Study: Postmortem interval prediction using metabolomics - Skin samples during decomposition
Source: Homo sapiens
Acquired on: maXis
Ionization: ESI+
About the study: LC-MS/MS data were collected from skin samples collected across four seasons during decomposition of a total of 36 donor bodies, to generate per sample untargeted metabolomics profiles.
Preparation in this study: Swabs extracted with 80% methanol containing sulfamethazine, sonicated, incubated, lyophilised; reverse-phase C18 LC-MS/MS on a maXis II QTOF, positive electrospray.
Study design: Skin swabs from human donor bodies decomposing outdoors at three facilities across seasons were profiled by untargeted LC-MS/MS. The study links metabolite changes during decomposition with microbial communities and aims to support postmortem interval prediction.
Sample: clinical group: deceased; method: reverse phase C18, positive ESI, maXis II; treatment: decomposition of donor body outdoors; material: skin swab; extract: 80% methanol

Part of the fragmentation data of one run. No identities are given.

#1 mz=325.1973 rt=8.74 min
"mass","Relative"
"79.0528","462"
"145.0868","1576"
"323.1745","798"
"325.2005","10000"

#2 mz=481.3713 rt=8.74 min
"mass","Relative"
"98.9686","2930"
"161.1319","1893"
"281.2035","1893"
"352.2945","2322"
"388.4044","2000"
"407.2791","1678"
"439.2866","2393"
"463.4215","2250"
"479.3584","2644"
"481.3642","10000"

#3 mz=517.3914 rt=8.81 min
"mass","Relative"
"126.1012","2085"
"150.0122","2008"
"177.1253","1853"
"233.1174","10000"
"234.1112","3049"
"235.1290","4709"
"236.1284","2046"
"250.1522","2124"
"269.1151","2240"
"515.4160","4556"

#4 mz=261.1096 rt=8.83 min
"mass","Relative"
"165.3755","2812"
"201.0905","10000"
"215.1394","8750"

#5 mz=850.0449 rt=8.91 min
"mass","Relative"
"188.1704","2629"
"197.1121","2510"
"266.9205","2510"
"283.2550","4702"
"284.1793","3228"
"589.4564","2590"
"807.9598","4463"
"808.0223","10000"
"847.4948","3147"
"850.0452","2949"

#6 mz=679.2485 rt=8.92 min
"mass","Relative"
"337.1021","4055"
"340.3574","1566"
"365.1385","10000"
"366.1424","2705"
"495.2714","1486"
"607.3971","1860"
"663.4189","2477"
"663.4518","2705"
"664.4357","1405"
"664.4572","1379"

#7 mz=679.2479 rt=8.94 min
"mass","Relative"
"337.1024","6260"
"365.1320","10000"
"366.1245","1863"
"369.3601","1323"
"439.1969","1650"
"607.3623","2009"
"663.4112","1323"
"663.4431","1422"
"677.4440","1438"
"677.4842","1356"

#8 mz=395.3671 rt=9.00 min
"mass","Relative"
"125.1358","1562"
"135.1175","1755"
"145.1009","2812"
"161.1126","1587"
"162.1423","1490"
"173.1157","1635"
"268.1514","1610"
"269.1850","1995"
"393.3171","7812"
"395.3694","10000"

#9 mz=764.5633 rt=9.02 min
"mass","Relative"
"137.0835","309"
"175.1441","279"
"269.2230","268"
"283.2630","479"
"348.2780","260"
"393.2845","275"
"482.2702","331"
"585.5291","275"
"762.6030","242"
"764.5638","10000"

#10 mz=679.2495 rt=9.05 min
"mass","Relative"
"199.1701","1163"
"337.1027","4370"
"338.1080","1387"
"365.0553","1036"
"365.1399","10000"
"366.1278","1204"
"366.1486","1022"
"379.2781","966"
"537.4363","1149"
"677.5483","1610"

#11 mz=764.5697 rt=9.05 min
"mass","Relative"
"105.0337","1345"
"116.0787","1614"
"117.0925","1321"
"171.0885","1321"
"283.2557","2177"
"351.2224","1418"
"423.3665","1516"
"485.2979","1541"
"533.3903","1541"
"764.5651","10000"

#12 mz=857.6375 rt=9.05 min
"mass","Relative"
"95.0825","3524"
"117.0828","3524"
"121.0964","3784"
"175.1358","6688"
"283.2617","5909"
"284.2451","3474"
"448.2776","3369"
"854.7188","3524"
"855.5079","7150"
"855.6490","10000"
